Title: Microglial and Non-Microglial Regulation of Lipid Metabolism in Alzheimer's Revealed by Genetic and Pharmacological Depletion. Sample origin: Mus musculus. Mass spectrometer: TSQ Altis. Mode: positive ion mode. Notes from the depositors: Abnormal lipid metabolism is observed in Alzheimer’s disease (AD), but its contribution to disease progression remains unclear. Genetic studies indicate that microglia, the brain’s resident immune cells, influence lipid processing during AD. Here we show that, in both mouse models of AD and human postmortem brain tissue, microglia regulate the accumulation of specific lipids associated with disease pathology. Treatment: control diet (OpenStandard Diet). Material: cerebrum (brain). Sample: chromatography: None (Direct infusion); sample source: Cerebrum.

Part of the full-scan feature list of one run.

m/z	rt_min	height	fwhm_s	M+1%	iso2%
632.5	0.83	6.6e5	4	-	-
631.5	0.83	4.8e5	285	-	-
724.5	0.83	3.5e5	287	-	-
771.6	0.83	3.0e5	285	-	-
549.3	0.83	2.2e5	27	-	-
822.6	0.83	1.9e5	289	-	-
630.5	0.83	1.8e5	261	-	-
949.9	0.83	1.8e5	8	-	-
948.7	0.83	1.7e5	11	94	-
617.7	0.83	1.6e5	16	-	-
557.7	0.83	1.5e5	11	-	-
571.1	0.83	1.5e5	5	-	-
872.7	0.83	1.4e5	19	77	-
828.9	0.83	1.4e5	7	-	-
584.3	0.83	1.3e5	23	-	-
684.5	0.85	2.7e5	18	-	-
710.4	0.85	2.1e5	7	63	-
707.5	0.85	2.1e5	259	-	-
673.4	0.85	2.1e5	272	-	-
671.4	0.85	1.9e5	17	-	-
559.4	0.85	1.9e5	32	-	-
945.9	0.85	1.9e5	7	-	-
570.3	0.85	1.6e5	18	-	-
566.5	0.85	1.4e5	11	-	-
609.8	0.85	1.4e5	8	-	-
727.6	0.85	1.4e5	263	-	-
913.6	0.87	3.7e5	6	50	-
912.6	0.87	3.1e5	4	-	-
599.6	0.87	2.2e5	20	-	-
621.4	0.87	2.1e5	254	-	-
620.3	0.87	2.0e5	3	-	-
576.7	0.87	1.8e5	10	-	-
619.4	0.87	1.4e5	255	-	-
824.6	0.89	3.5e5	9	-	-
526.2	0.89	3.2e5	4	-	-
640.5	0.89	2.0e5	5	-	-
528.9	0.89	1.8e5	9	-	-
516.4	0.90	3.8e5	8	-	-
846.6	0.90	3.5e5	4	66	-
778.1	0.90	1.8e5	8	-	-
687.1	0.90	1.6e5	5	-	-
641.3	0.90	1.5e5	252	-	-
623.4	0.90	1.3e5	263	-	-
571.6	0.92	2.5e5	8	-	-
913.9	0.92	2.5e5	6	65	-
616.5	0.92	1.9e5	252	-	-
535.3	0.92	1.7e5	30	-	-
696.5	0.94	4.7e5	260	61	-
866.7	0.94	2.8e5	5	-	-
867.6	0.94	2.6e5	6	-	-
537.3	0.94	2.5e5	11	48	-
827.6	0.94	2.2e5	261	-	-
597.0	0.94	1.8e5	11	-	-
538.0	0.94	1.7e5	7	-	-
551.2	0.94	1.4e5	12	-	-
603.9	0.94	1.4e5	253	-	-
739.5	0.95	4.4e5	285	-	-
542.2	0.95	1.5e5	10	-	-
865.5	0.95	1.4e5	16	-	-
539.3	0.97	3.7e5	4	43	-
899.6	0.97	3.3e5	5	38	-
803.6	0.97	2.4e5	286	-	-
656.6	0.97	2.2e5	247	-	-
848.1	0.97	1.7e5	248	-	-
728.5	0.97	1.7e5	274	-	-
541.3	0.97	1.7e5	26	-	-
604.4	0.97	1.5e5	287	-	-
672.4	0.97	1.4e5	261	-	-
653.5	0.99	4.3e5	244	50	-
781.5	0.99	2.7e5	279	-	-
902.8	0.99	2.5e5	245	-	-
901.6	0.99	2.0e5	245	45	-
655.1	0.99	1.6e5	245	63	-
752.5	1.00	5.6e5	256	-	-
751.5	1.00	4.5e5	245	-	-
698.5	1.00	1.8e5	250	-	-
727.3	5.02	3.6e5	248	-	-
800.6	5.02	3.1e5	278	-	-
726.6	5.02	2.6e5	249	-	-
726.2	5.02	2.5e5	248	-	-
613.9	5.02	1.4e5	248	-	-
854.6	5.04	4.1e5	244	-	-
720.6	5.04	2.5e5	249	-	-
856.6	5.04	2.2e5	259	-	-
720.0	5.04	1.5e5	3	-	-
827.2	5.04	1.5e5	259	-	-
737.5	5.05	8.3e5	3	66	-
893.7	5.05	5.4e5	246	70	-
643.3	5.05	2.5e5	244	-	-
892.8	5.05	1.4e5	248	-	-
920.8	5.06	3.1e5	3	79	27
920.1	5.06	1.6e5	4	-	-
865.9	5.06	1.5e5	251	-	-
881.8	5.08	2.3e5	4	57	-
624.5	5.09	2.8e5	5	-	-
625.5	5.09	2.3e5	3	-	-
984.9	5.09	1.7e5	6	-	-
717.8	5.09	1.5e5	6	-	-
983.6	5.09	1.5e5	4	-	-
885.7	5.10	3.8e5	4	54	-
751.6	5.10	3.7e5	3	-	-
884.6	5.10	1.6e5	3	-	-
771.4	5.12	2.2e5	6	-	-
864.6	5.12	2.1e5	283	-	-
863.7	5.12	1.9e5	3	39	-
963.5	5.12	1.7e5	4	-	-
828.0	5.12	1.5e5	4	-	-
754.7	5.13	3.2e5	7	-	-
746.7	5.13	3.2e5	4	-	-
745.6	5.13	2.2e5	6	-	-
744.9	5.13	2.2e5	3	71	-
670.5	5.13	2.1e5	4	-	-
908.7	5.13	2.0e5	5	-	-
907.7	5.13	2.0e5	3	-	-
909.6	5.13	1.9e5	3	-	-
748.1	5.13	1.5e5	9	-	-
744.4	5.13	1.4e5	6	-	-
758.5	5.14	8.3e5	3	55	-
757.6	5.14	4.2e5	3	-	-
834.6	5.14	3.0e5	5	-	-
791.4	5.14	2.4e5	253	-	-
633.4	5.14	1.9e5	7	65	-
779.1	5.14	1.8e5	6	-	-
778.1	5.14	1.7e5	10	-	-
843.3	5.16	2.9e5	6	-	-
840.6	5.17	1.0e6	3	51	24
839.7	5.17	6.6e5	3	-	-
653.4	5.17	4.1e5	3	-	-
785.6	5.17	3.8e5	6	-	-
784.6	5.17	3.4e5	4	-	-
914.5	5.17	2.0e5	6	63	-
651.5	5.17	1.9e5	6	35	-
609.3	5.18	4.9e5	7	43	-
845.6	5.18	3.2e5	4	59	-
843.7	5.18	3.1e5	5	-	-
844.6	5.18	2.8e5	4	-	-
655.4	5.18	1.7e5	5	-	-
631.5	5.20	6.8e5	3	26	-
786.6	5.20	5.4e5	4	-	-
629.7	5.20	4.9e5	6	12	-
630.5	5.20	3.5e5	4	-	-
875.5	5.20	2.4e5	3	-	-
877.2	5.20	1.7e5	2	-	-
878.6	5.20	1.5e5	10	50	-
810.6	5.21	7.8e5	3	-	-
811.6	5.21	6.9e5	4	-	-
679.4	5.21	5.2e5	6	-	-
750.6	5.21	2.6e5	4	-	-
809.7	5.21	2.5e5	5	-	-
701.5	5.22	5.2e5	4	32	-
781.5	5.22	4.7e5	5	-	-
700.5	5.22	3.2e5	3	-	-
957.5	5.22	1.5e5	4	-	-
756.5	5.24	3.7e5	9	-	-
755.6	5.24	3.5e5	4	-	-
710.3	5.24	1.7e5	4	-	-
623.3	5.24	1.6e5	5	-	-
895.7	5.24	1.5e5	6	-	-
673.1	5.24	1.4e5	9	-	-
806.6	5.25	6.3e5	3	-	-
804.6	5.25	5.9e5	5	73	-
657.5	5.25	5.3e5	3	22	-
656.3	5.25	2.5e5	6	-	-
655.9	5.25	1.6e5	3	-	-
847.6	5.26	3.4e5	3	-	-
846.9	5.26	2.0e5	4	-	-
637.4	5.26	1.9e5	6	-	-
979.6	5.26	1.9e5	6	45	-
731.5	5.26	1.8e5	4	-	-
846.1	5.26	1.7e5	7	-	-
785.3	5.26	1.5e5	10	-	-
786.2	5.26	1.5e5	4	-	-
913.2	5.26	1.4e5	5	-	-
689.7	5.28	2.9e5	5	45	-
850.6	5.28	1.6e5	3	-	-
851.5	5.28	1.5e5	8	-	-
687.7	5.28	1.5e5	5	-	-
611.2	5.29	1.9e5	6	-	-
705.5	5.29	1.7e5	14	-	-
610.3	5.29	1.6e5	6	-	-
609.6	5.29	1.5e5	6	-	-
617.4	5.29	1.5e5	8	-	-
880.7	5.29	1.3e5	3	80	-
708.6	5.30	2.3e5	6	-	-
612.1	5.30	2.1e5	4	-	-
832.6	5.32	4.6e5	5	-	-
718.5	5.32	2.2e5	4	-	-
717.6	5.32	2.1e5	9	-	-
654.4	5.32	1.9e5	3	-	-
659.6	5.32	1.8e5	10	-	-
717.1	5.32	1.7e5	4	-	-
778.9	5.32	1.7e5	7	-	-
883.6	5.32	1.6e5	5	-	-
884.9	5.32	1.5e5	3	-	-
885.9	5.32	1.4e5	6	-	-
839.6	5.33	4.8e5	3	-	-
696.5	5.33	2.7e5	3	-	-
983.0	5.33	2.5e5	3	48	-
983.7	5.33	2.3e5	5	73	-
669.7	5.33	2.2e5	8	-	-
